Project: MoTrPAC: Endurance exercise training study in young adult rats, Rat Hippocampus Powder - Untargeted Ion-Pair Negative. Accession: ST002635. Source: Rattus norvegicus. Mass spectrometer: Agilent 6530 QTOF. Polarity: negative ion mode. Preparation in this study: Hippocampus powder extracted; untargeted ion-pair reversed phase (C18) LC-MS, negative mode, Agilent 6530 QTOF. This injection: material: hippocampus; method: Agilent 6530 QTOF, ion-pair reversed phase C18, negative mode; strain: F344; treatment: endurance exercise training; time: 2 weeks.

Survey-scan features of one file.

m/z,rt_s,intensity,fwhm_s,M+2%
1016.948,67,4.3e3,8,-
145.062,73,4.3e4,3,-
214.049,73,1.1e4,4,-
471.152,73,6.5e3,4,-
381.110,74,5.3e4,5,7
402.165,74,1.7e4,4,-
659.267,74,5.9e3,4,-
756.154,75,3.9e4,4,-
631.139,75,3.5e4,4,-
749.081,75,3.4e4,4,-
881.167,75,3.1e4,4,-
1131.196,75,3.0e4,4,-
1006.182,75,2.7e4,4,-
624.067,75,2.4e4,4,-
506.124,75,1.5e4,5,-
839.122,75,1.5e4,4,-
1124.124,75,1.5e4,6,-
1138.266,75,1.3e4,4,32
971.209,75,1.1e4,4,-
1096.224,75,1.1e4,4,-
589.093,75,1.1e4,4,-
883.165,75,1.0e4,4,-
875.098,75,1.0e4,4,-
1008.179,75,9.9e3,4,-
846.194,75,9.1e3,4,-
714.108,75,8.9e3,4,-
633.136,75,6.0e3,4,-
249.022,76,7.0e4,6,9
499.052,76,3.8e4,5,22
630.121,76,3.6e4,4,-
755.136,76,2.6e4,4,-
887.220,76,2.3e4,4,-
762.208,76,1.9e4,4,-
720.161,76,8.1e3,3,-
79.958,76,7.8e3,10,-
374.037,76,4.8e3,4,-
636.176,77,3.6e4,4,-
505.107,77,3.2e4,4,-
892.260,77,2.6e4,3,-
886.205,77,2.1e4,3,-
637.192,77,1.8e4,4,-
761.190,77,1.7e4,3,-
768.261,77,1.0e4,3,-
1154.398,77,9.6e3,3,-
1023.328,77,7.2e3,3,-
595.148,77,4.7e3,4,-
339.063,77,4.3e3,7,-
124.008,78,8.0e4,10,5
511.161,78,3.0e4,5,-
773.301,78,2.4e4,5,18
905.385,78,1.6e4,5,11
898.315,78,1.5e4,4,27
1160.454,78,1.4e4,4,-
643.248,78,1.0e4,5,10
767.244,78,1.0e4,4,-
380.092,78,9.6e3,5,-
642.231,78,9.2e3,4,-
1029.383,78,6.5e3,3,-
513.162,78,4.8e3,4,-
779.355,79,1.3e5,5,12
1172.563,79,6.2e4,5,22
648.285,79,3.5e4,5,11
386.147,79,2.7e4,5,-
517.216,79,2.1e4,5,-
904.369,79,1.7e4,4,-
1166.508,79,1.4e4,4,28
910.424,79,1.4e4,5,19
255.077,79,1.1e4,5,-
387.164,79,1.0e4,6,-
1035.439,79,7.0e3,5,29
1041.493,79,4.8e3,5,-
1178.618,80,2.6e4,5,17
654.341,80,2.2e4,5,6
785.409,80,2.0e4,5,8
392.201,80,1.9e4,4,-
130.063,80,1.6e4,6,-
523.271,80,1.3e4,5,-
261.132,80,1.0e4,4,-
88.041,80,9.6e3,5,-
916.479,80,8.5e3,4,-
1047.549,80,6.0e3,4,-
851.401,81,9.2e3,4,-
595.316,81,6.1e3,4,-
857.455,81,4.1e3,4,-
313.128,83,4.9e3,4,-
585.217,84,9.3e3,5,-
768.283,84,4.2e3,4,-
595.167,85,8.9e3,5,-
323.078,85,8.9e3,10,-
778.233,85,5.7e3,4,-
637.214,85,5.3e3,4,-
726.237,85,5.2e3,4,-
281.031,86,1.7e4,15,-
464.097,86,1.5e4,14,-
736.186,86,1.0e4,6,-
877.204,86,6.0e3,5,-
919.252,86,4.7e3,5,-
140.012,87,9.6e3,18,-
1070.220,89,5.0e3,10,16
929.200,90,7.6e3,9,15
887.154,91,8.3e3,12,-
788.182,91,7.6e3,11,-
647.163,91,5.7e3,10,-
909.135,91,4.9e3,14,12
768.117,91,4.9e3,14,-
627.097,91,4.3e3,12,-
605.116,92,1.6e4,14,-
1028.173,92,7.8e3,10,13
1191.173,92,5.0e3,12,-
845.107,93,8.6e3,11,-
704.088,93,5.5e3,9,-
1050.154,93,4.7e3,13,-
1169.191,94,4.9e3,11,-
444.032,97,5.5e3,15,-
116.929,106,1.3e4,15,-
135.032,118,4.6e3,14,-
1037.930,124,8.8e3,4,-
151.026,132,1.3e4,14,-
980.017,141,1.7e5,3,-
982.994,141,7.7e3,6,-
283.164,141,4.2e3,8,-
243.062,142,2.8e4,9,3
374.157,142,2.3e4,9,5
1037.931,142,2.2e4,4,-
396.139,142,1.1e4,9,-
380.177,142,6.7e3,8,-
1079.941,142,5.9e3,4,-
1051.948,142,5.6e3,4,-
436.243,142,4.7e3,7,-
558.163,143,4.6e3,6,-
561.171,143,4.2e3,7,72
549.216,144,4.4e3,9,-
487.132,145,2.7e4,10,-
158.939,195,4.6e3,36,-
116.929,213,5.8e3,9,-
535.153,213,4.9e3,5,-
366.999,218,4.8e3,13,17
245.971,219,1.7e4,22,-
99.926,219,5.4e3,19,-
414.127,222,4.9e3,16,-
146.046,224,5.9e4,10,2
128.036,225,4.9e3,7,-
102.056,226,1.1e4,9,-
115.921,226,6.3e3,17,-
132.924,227,8.2e3,20,-
331.046,228,5.9e3,22,-
201.982,228,4.8e3,19,-
183.971,229,2.1e4,19,5
215.961,229,1.0e4,18,-
100.934,255,4.2e3,9,-
231.956,256,1.0e4,8,-
143.976,256,6.6e3,9,-
132.030,256,5.5e3,11,-
115.921,257,1.7e4,9,-
132.924,257,8.7e3,9,-
99.926,257,7.6e3,9,-
125.966,257,4.6e3,9,-
436.052,257,4.4e3,9,-
116.929,278,4.7e3,54,-
158.939,291,5.9e3,46,-
487.100,296,1.2e4,13,-
428.027,296,4.7e3,11,-
547.121,297,1.6e4,13,8
605.036,298,5.9e3,14,16
445.053,317,1.5e4,12,5
891.113,317,4.2e3,7,16
273.038,329,1.4e4,6,-
547.084,329,1.2e4,5,-
173.010,338,9.7e3,8,-
440.106,339,3.0e4,7,5
134.048,339,1.0e4,7,-
533.187,339,5.1e3,6,-
266.089,339,4.4e3,7,-
326.111,339,4.3e3,8,-
1087.324,340,7.3e3,6,24
493.018,340,4.8e3,9,-
175.025,341,3.2e4,8,3
147.030,348,5.0e3,7,-
308.099,349,2.7e4,5,-
617.205,349,2.5e4,4,8
500.126,349,9.9e3,4,-
484.130,349,5.3e3,5,-
554.150,350,2.3e4,4,-
245.044,350,1.8e4,4,-
209.030,350,4.2e3,7,-
191.020,351,1.1e4,9,-
406.075,352,1.1e4,4,-
582.068,352,4.6e3,5,-
194.947,354,4.9e4,7,-
96.970,354,2.8e4,7,-
292.924,354,2.4e4,7,-
176.936,354,2.0e4,7,-
390.901,354,1.5e4,8,-
78.960,354,1.0e4,7,-
488.878,354,9.9e3,7,-
586.853,354,6.0e3,5,-
560.140,355,4.2e3,9,-
412.883,356,4.2e3,12,-
722.989,357,6.4e3,7,-
624.801,357,4.7e3,14,-
526.825,358,4.1e3,17,-
842.737,361,4.8e3,11,-
630.819,361,4.1e3,14,-
744.760,363,6.6e3,12,-
532.841,363,4.5e3,13,-
136.892,369,5.6e3,14,-
134.895,371,1.5e4,16,-
801.064,375,7.8e3,11,12
519.052,376,2.5e4,10,-
259.023,376,4.7e3,12,-
639.012,381,5.6e3,14,-
980.017,388,1.2e5,5,4
982.993,388,6.0e3,5,-
1010.027,389,1.5e5,4,4
955.972,389,3.5e4,4,35
1051.946,389,5.9e3,4,-
519.052,395,4.5e3,11,-
431.037,402,1.0e4,7,5
819.028,402,4.5e3,7,-
625.033,403,7.8e3,6,-
515.035,403,6.4e3,6,-
343.021,404,3.7e4,6,4
537.016,404,2.7e4,7,6
171.007,404,1.4e4,9,-
709.029,404,1.3e4,6,8
903.025,404,1.0e4,6,12
731.012,404,9.1e3,7,11
1097.021,404,6.1e3,5,12
1091.004,404,5.2e3,5,26
558.999,404,5.1e3,9,-
991.041,404,5.1e3,7,-
797.046,404,4.6e3,7,-
365.003,405,7.8e3,8,-
925.008,405,4.5e3,7,-
897.010,405,4.4e3,5,16
672.085,409,1.9e4,5,15
866.080,409,5.3e3,4,-
1017.116,409,4.5e3,3,-
270.932,409,4.4e3,7,-
694.066,409,4.1e3,3,-
500.072,410,2.6e4,5,-
829.136,410,1.1e4,6,-
566.106,410,9.5e3,6,-
1001.150,410,9.3e3,4,23
823.121,410,7.9e3,6,-
979.166,410,6.0e3,8,-
927.113,410,5.4e3,5,-
598.048,410,4.8e3,4,-
995.134,410,4.3e3,4,-
1158.203,410,4.2e3,4,-
478.090,411,1.0e5,8,9
807.156,411,4.4e4,8,18
651.109,411,1.2e4,12,16
1136.221,411,9.9e3,5,28
980.171,411,9.2e3,12,34
657.124,411,7.8e3,14,-
669.080,411,6.4e3,11,-
635.142,412,1.6e5,11,15
964.207,412,1.6e4,11,30
958.191,412,1.4e4,9,31
272.089,412,9.1e3,10,-
733.119,412,8.8e3,12,-
976.164,412,8.0e3,8,67
1159.791,412,4.4e3,6,-
306.077,413,5.1e5,9,5
613.161,413,2.6e5,7,13
942.225,413,7.3e3,9,26
473.102,415,6.1e3,7,-
1076.199,416,7.0e3,8,-
607.133,416,5.7e3,12,-
638.144,416,5.3e3,11,-
747.134,416,4.8e3,8,33
418.069,417,1.2e4,10,9
328.059,418,1.2e4,15,-
763.099,418,8.8e3,9,21
881.108,418,7.0e3,9,22
1031.987,418,4.5e3,12,-
897.073,418,4.2e3,8,27
769.115,419,1.1e4,9,21
440.051,420,1.6e4,11,11
574.026,420,4.4e3,10,-
426.035,420,4.4e3,13,-
686.019,420,4.2e3,9,-
536.095,421,1.4e4,6,13
462.033,421,4.6e3,10,-
774.095,430,6.6e4,7,7
796.076,430,1.4e4,9,10
892.120,430,9.8e3,7,13
834.115,430,7.7e3,9,20
969.185,430,6.2e3,10,19
906.136,430,4.7e3,8,-
662.102,432,3.1e5,9,6
540.054,432,1.8e5,9,5
993.657,432,5.0e4,7,-
760.078,432,3.2e4,9,13
932.633,432,5.5e3,7,-
762.027,433,7.4e3,10,-
562.036,433,6.1e3,12,-
1004.648,434,9.3e3,8,-
684.084,435,2.0e4,11,8
744.105,435,2.0e4,11,9
644.039,435,6.5e3,10,-
782.061,436,4.4e3,13,-
725.098,437,1.0e4,12,11
747.080,437,4.9e3,10,14
985.153,438,3.5e4,7,16
1007.135,439,1.5e4,7,14
922.131,439,1.4e4,7,13
582.075,439,5.4e3,7,-
645.096,439,5.3e3,7,-
944.113,440,6.3e3,8,-
146.966,442,8.6e3,13,-
378.098,461,2.2e4,7,6
682.136,461,6.8e3,5,22
400.080,461,5.7e3,6,-
779.184,461,4.3e3,6,-
608.116,461,4.3e3,6,-
638.128,462,2.2e4,7,10
704.119,462,8.6e3,7,33
660.110,462,7.6e3,7,-
682.089,462,4.2e3,7,-
259.023,463,5.7e3,9,-
325.014,463,5.4e3,9,-
519.053,464,1.2e4,6,8
548.096,465,4.7e3,7,-
583.059,471,2.0e4,7,8
493.027,471,1.7e4,7,-
605.040,471,4.7e3,8,-
647.065,472,1.2e5,6,7
323.029,472,1.6e4,7,-
929.076,472,6.0e3,7,-
449.058,472,5.3e3,5,-
839.043,472,5.2e3,7,20
515.009,472,4.7e3,7,-
861.027,472,4.4e3,7,15
951.059,472,4.3e3,7,-
669.046,473,2.0e4,6,8
971.099,473,1.6e4,6,14
993.081,473,1.4e4,6,16
982.990,473,9.0e3,12,-
1015.064,473,8.2e3,6,-
408.007,473,6.6e3,7,-
345.011,473,5.5e3,7,-
420.998,473,4.6e3,7,-
754.023,473,4.4e3,6,-
1056.040,478,6.1e3,4,-
671.029,479,3.2e4,6,8
686.038,479,3.0e4,6,7
1102.030,479,7.0e3,6,-
1034.061,479,6.2e3,4,-
717.018,479,4.7e3,6,-
1049.070,479,4.3e3,5,23
1058.070,480,2.1e4,6,14
347.016,480,1.7e4,6,-
1080.050,480,1.6e4,6,-
622.037,480,5.2e3,6,-
710.048,481,1.3e5,5,7
1073.080,481,4.5e4,6,-
695.038,481,4.3e4,5,7
1095.060,481,2.9e4,5,17
1117.040,481,1.5e4,6,-
732.028,481,1.4e4,6,12
696.080,481,7.1e3,4,-
607.027,481,5.3e3,6,-
1043.059,481,4.2e3,6,-
725.058,482,9.7e4,5,-
1088.089,482,3.1e4,8,-
362.025,482,2.1e4,5,-
1132.050,482,1.1e4,5,-
748.040,482,6.6e3,7,-
832.009,482,5.8e3,7,-
146.966,488,8.5e3,24,-
428.059,509,1.7e4,14,-
1065.170,509,4.4e3,11,-
348.061,510,5.8e3,11,-
445.982,511,1.8e4,8,10
1055.200,511,5.4e3,8,-
60.009,511,4.7e3,5,-
693.120,512,1.6e6,9,6
1040.183,512,7.3e5,8,12
565.166,512,2.0e4,8,-
59.959,512,7.8e3,6,-
708.137,512,7.0e3,9,-
346.056,513,1.7e5,11,-
1062.164,514,1.4e5,11,11
715.101,514,7.8e4,12,7
1062.665,514,8.2e3,10,-
409.052,514,6.9e3,12,-
791.087,514,5.0e3,12,-
1078.135,515,8.7e3,13,28
1073.155,515,5.6e3,11,-
1084.145,516,3.6e4,8,11
737.083,516,7.3e3,13,-
431.034,517,1.5e4,10,-
546.064,517,9.2e3,6,11
510.062,517,4.7e3,15,-
450.041,517,4.1e3,14,-
800.078,518,8.9e3,9,-
1169.123,518,5.4e3,8,20
146.966,522,7.7e3,23,-
